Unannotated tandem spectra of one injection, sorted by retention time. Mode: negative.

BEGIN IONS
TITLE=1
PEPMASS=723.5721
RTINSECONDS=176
673.5240 100
674.5236 9
END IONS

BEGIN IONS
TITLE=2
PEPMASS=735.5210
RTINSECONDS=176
673.5276 8
685.5234 100
686.5245 8
END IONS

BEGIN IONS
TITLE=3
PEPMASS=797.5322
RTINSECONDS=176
92.9264 3
94.9241 16
94.9803 14
685.5308 100
686.5245 10
797.5397 19
END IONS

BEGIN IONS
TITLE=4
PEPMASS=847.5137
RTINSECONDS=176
144.8690 10
685.5345 7
686.5208 4
761.4500 4
795.6321 26
797.4366 9
797.4802 6
797.5437 33
797.6469 100
798.6671 7
END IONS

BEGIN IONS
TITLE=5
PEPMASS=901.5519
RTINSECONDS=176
419.2478 9
439.2317 9
723.4948 76
723.5325 14
724.5004 14
795.6321 19
797.6429 100
847.5168 50
883.4832 14
883.5208 19
END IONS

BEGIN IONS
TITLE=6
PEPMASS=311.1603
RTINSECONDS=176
250.0693 100
END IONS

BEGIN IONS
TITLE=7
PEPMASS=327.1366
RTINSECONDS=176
41.9972 50
42.0036 50
42.9956 25
57.0361 100
59.0108 25
74.0295 100
101.0066 25
111.0538 50
125.0695 25
281.1594 50
END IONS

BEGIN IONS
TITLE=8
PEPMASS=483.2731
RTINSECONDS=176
134.0438 5
152.9981 15
196.0346 7
224.0654 5
227.0303 10
255.2330 100
256.2240 5
267.2763 7
391.2178 5
464.3198 58
END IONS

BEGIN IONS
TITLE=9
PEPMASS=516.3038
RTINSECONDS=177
119.0298 12
162.0370 12
162.0478 12
191.0383 12
195.9815 12
206.0654 12
224.0612 12
464.3107 100
465.3074 24
466.3112 24
END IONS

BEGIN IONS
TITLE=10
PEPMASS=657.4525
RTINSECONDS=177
78.9569 25
168.0389 50
241.2275 25
291.2213 25
464.3047 100
464.3440 25
466.2991 25
466.3233 25
620.3231 25
END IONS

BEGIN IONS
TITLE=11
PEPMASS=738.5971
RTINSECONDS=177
659.5106 12
686.5281 3
687.5446 22
688.5435 100
689.5577 5
END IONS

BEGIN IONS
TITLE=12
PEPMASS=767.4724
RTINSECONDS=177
92.9278 7
686.5281 7
687.5372 28
688.5397 100
689.5393 9
715.5719 5
738.5389 3
END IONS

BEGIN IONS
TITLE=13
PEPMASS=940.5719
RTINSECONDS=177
265.1464 40
687.5336 60
687.5483 60
688.5435 100
688.5729 60
689.5356 40
715.5757 80
717.5128 40
767.5301 60
767.5573 60
END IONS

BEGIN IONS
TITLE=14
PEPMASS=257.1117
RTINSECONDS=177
137.0193 100
214.0626 75
END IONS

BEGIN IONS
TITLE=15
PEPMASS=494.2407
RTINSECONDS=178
152.9929 12
153.0016 12
253.2190 100
256.2398 25
269.2440 37
284.2592 25
436.2801 70
436.2977 49
481.2392 25
481.2639 37
END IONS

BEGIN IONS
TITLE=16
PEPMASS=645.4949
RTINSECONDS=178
78.9631 5
94.9269 5
152.9947 5
283.2343 11
327.2370 21
506.3319 16
552.3008 36
552.3141 16
602.4101 11
645.4947 100
END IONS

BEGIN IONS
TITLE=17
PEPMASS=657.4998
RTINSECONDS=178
168.0371 5
327.2268 5
552.3008 5
645.4411 5
645.5018 32
646.3589 5
646.4946 5
657.4951 100
END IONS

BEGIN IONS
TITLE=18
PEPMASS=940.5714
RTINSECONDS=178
657.5023 10
858.5399 3
858.5852 10
883.5125 3
894.5059 6
894.5438 37
894.5732 30
895.5527 13
895.5779 10
940.5637 100
END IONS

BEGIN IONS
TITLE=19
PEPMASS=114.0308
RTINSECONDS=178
41.9981 100
END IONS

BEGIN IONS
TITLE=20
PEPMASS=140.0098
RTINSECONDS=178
41.9972 100
96.9985 50
END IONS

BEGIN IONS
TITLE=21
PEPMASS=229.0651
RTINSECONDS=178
41.9981 16
46.9939 32
57.9727 8
59.0248 8
71.0237 24
78.9569 8
91.0532 8
97.0026 100
114.0291 68
148.0421 16
END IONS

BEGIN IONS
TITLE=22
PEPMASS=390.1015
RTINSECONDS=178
75.0132 33
154.0602 67
157.0781 67
204.0574 67
230.0595 67
272.0596 67
272.0759 100
288.0551 67
302.0898 100
330.0721 67
END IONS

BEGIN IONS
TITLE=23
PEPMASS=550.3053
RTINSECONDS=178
59.0140 8
134.0454 8
154.0567 8
171.1037 8
196.0347 8
272.0712 15
302.0751 8
423.2363 8
490.3195 8
492.3346 100
END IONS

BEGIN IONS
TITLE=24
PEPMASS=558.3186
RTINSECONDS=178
224.0675 5
281.2490 100
282.2490 8
283.2627 56
303.2412 8
327.2319 8
492.3440 8
506.3192 82
507.3315 8
508.3321 51
END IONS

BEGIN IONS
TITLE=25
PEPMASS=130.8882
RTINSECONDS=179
81.9539 100
END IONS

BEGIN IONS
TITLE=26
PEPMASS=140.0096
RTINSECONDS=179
41.9972 100
END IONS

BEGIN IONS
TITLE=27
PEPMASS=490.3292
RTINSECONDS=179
78.9606 67
99.0532 33
103.0575 33
140.0076 33
141.0603 33
142.9743 33
164.0663 67
196.0346 67
224.0780 100
258.9233 67
END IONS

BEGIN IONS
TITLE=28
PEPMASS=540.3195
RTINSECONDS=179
224.0632 10
230.0530 5
253.2099 20
253.2234 15
259.2354 5
303.2264 20
304.2378 5
478.2814 10
478.3244 10
490.3318 100
END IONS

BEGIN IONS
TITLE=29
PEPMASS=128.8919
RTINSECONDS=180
79.9564 100
80.9647 100
128.8917 100
END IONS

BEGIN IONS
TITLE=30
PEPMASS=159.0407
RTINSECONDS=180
41.9963 80
42.9975 20
44.0021 60
55.0210 20
59.0259 20
99.0098 40
99.9264 100
114.0306 20
116.0365 40
116.9236 40
END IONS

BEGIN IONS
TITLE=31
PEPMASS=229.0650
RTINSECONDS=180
46.9967 26
65.0141 7
92.0224 26
94.0432 7
94.9186 7
119.0390 100
120.0191 13
144.0263 7
148.0420 7
162.0352 7
END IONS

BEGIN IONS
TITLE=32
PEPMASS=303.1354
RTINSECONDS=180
43.0003 100
46.9958 50
94.9241 25
96.9182 25
98.0642 50
116.0667 25
128.0666 25
130.0861 100
143.1188 25
158.0676 50
END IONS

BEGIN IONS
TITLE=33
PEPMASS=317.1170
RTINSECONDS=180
40.0160 33
41.9990 67
74.0258 100
97.0358 33
97.0690 33
100.0036 33
111.0583 67
130.0845 67
150.0852 67
207.1156 100
END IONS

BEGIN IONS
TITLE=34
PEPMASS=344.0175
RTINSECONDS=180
43.0003 50
92.9250 50
94.9255 25
142.0667 75
160.9692 50
178.9781 25
186.0547 100
257.1086 100
290.0331 50
308.0288 50
END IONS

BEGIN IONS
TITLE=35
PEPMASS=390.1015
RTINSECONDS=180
101.0052 33
110.0713 33
111.0227 33
154.0549 33
230.0637 67
272.0711 100
300.0661 67
302.0824 67
330.0797 67
390.1068 100
END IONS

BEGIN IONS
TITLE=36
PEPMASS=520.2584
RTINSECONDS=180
196.0326 20
230.0658 20
272.0665 20
295.2564 40
390.0985 20
462.2813 40
462.2934 100
END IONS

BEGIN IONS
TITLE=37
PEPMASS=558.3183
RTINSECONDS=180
168.0389 5
242.0772 7
281.2466 100
282.2513 9
283.2555 18
303.2338 9
506.3223 100
507.3314 7
508.3415 46
509.3526 9
END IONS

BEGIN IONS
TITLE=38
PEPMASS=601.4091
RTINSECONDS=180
281.2442 100
282.2395 16
283.2437 16
283.2650 21
327.2267 11
500.2635 11
506.3191 56
508.3383 27
552.2941 16
552.3139 16
END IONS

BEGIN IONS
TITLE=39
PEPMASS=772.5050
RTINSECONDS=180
243.1803 8
281.2466 31
281.2607 8
282.2466 15
340.2302 8
466.2596 100
506.3033 15
506.3159 23
601.4309 15
772.5014 90
END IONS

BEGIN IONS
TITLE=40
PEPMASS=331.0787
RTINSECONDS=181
74.0210 14
78.0418 28
82.0327 28
94.0295 43
100.0050 14
110.0241 28
122.0270 28
124.0391 14
230.0700 28
258.9345 100
END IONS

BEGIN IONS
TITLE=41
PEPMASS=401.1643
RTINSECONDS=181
94.0268 12
110.0197 12
143.0481 61
214.0584 24
257.1108 100
258.9164 12
383.0095 24
END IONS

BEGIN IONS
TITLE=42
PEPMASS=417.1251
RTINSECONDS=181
59.0097 2
95.0117 2
142.0550 4
143.0498 4
186.0546 6
230.0657 4
257.1131 8
281.2535 4
287.0590 11
417.1241 100
END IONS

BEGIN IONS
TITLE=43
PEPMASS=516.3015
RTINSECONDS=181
224.0653 5
281.2465 100
282.2441 5
282.2607 3
291.2307 3
464.3196 21
465.3102 8
466.3080 7
466.3292 7
506.3189 17
END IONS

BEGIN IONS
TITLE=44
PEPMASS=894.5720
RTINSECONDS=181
224.0737 8
279.2188 5
279.2423 5
281.2488 100
282.2512 5
464.2954 5
506.3221 81
507.3217 5
858.5929 43
894.5684 84
END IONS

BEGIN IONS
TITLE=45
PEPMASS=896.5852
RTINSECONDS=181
281.2488 1
506.3284 1
698.5714 1
858.5888 3
858.6176 2
860.5909 14
861.6135 1
893.7407 1
894.5642 8
896.5784 100
END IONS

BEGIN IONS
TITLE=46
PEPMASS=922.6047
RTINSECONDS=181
858.5764 3
860.6116 15
862.6326 4
886.6389 8
894.5726 5
896.5826 100
897.5717 10
897.5969 9
897.6390 3
922.6021 58
END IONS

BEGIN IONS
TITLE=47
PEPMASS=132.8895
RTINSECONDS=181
78.9606 50
97.9306 100
END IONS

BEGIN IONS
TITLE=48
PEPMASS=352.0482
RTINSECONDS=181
43.0002 50
101.0080 50
120.9707 50
158.0587 50
164.9782 50
230.0615 100
290.0306 50
308.0386 50
316.0258 50
352.0486 50
END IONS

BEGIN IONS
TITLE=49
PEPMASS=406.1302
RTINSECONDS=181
158.0658 50
230.0444 50
274.8804 50
316.0258 50
352.0486 50
360.0797 50
370.9485 50
374.1053 100
END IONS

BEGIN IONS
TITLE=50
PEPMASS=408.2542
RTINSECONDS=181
78.9568 25
141.0185 25
190.0509 25
196.0385 100
220.0805 25
224.9516 25
249.0770 25
346.0945 25
406.1231 50
406.1486 25
END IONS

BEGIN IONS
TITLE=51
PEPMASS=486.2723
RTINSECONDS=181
408.2525 67
436.2739 100
486.2672 33
END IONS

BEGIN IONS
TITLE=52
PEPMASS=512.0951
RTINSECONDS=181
193.9801 33
223.9496 33
255.2307 33
282.0246 33
436.2680 67
436.2945 100
462.2902 33
494.0724 33
END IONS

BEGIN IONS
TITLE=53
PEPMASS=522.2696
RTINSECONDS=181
196.0444 7
297.2733 7
344.0846 7
412.2169 7
436.2827 15
462.2962 22
462.3174 15
464.3135 100
478.1891 7
502.5571 7
END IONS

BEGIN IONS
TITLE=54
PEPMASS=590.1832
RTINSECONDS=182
94.9296 67
365.3274 67
365.3488 33
462.2962 67
464.2984 100
522.2512 33
522.3796 33
532.3277 33
540.3654 33
590.1776 33
END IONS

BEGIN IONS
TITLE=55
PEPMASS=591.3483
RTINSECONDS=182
41.9981 100
94.9241 100
168.0370 100
335.2900 100
336.2993 100
464.2954 100
541.3425 100
END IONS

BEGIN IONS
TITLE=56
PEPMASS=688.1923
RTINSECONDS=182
78.9543 100
78.9618 100
92.9250 100
92.9304 33
168.0406 100
253.2121 33
464.3166 33
591.1543 33
686.3253 33
END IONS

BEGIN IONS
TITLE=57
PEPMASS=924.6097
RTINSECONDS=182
168.0424 2
687.5185 5
687.5480 5
688.5468 58
886.5760 2
886.6179 8
886.6472 5
887.5972 2
888.6357 7
924.6049 100
END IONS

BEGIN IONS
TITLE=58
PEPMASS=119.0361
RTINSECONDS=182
58.8371 3
59.0162 100
END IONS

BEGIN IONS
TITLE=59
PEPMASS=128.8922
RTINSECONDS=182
59.0140 100
80.9622 100
END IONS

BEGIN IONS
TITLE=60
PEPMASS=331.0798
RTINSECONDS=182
74.0222 28
78.0331 9
94.0295 19
100.0064 9
110.0241 28
122.0255 28
142.9709 9
150.0835 9
154.0549 19
258.9256 100
END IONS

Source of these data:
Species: Homo sapiens
MS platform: ABI Sciex 6600 TripleTOF
Material: Cultured cells
Genotype: wild type
Strain: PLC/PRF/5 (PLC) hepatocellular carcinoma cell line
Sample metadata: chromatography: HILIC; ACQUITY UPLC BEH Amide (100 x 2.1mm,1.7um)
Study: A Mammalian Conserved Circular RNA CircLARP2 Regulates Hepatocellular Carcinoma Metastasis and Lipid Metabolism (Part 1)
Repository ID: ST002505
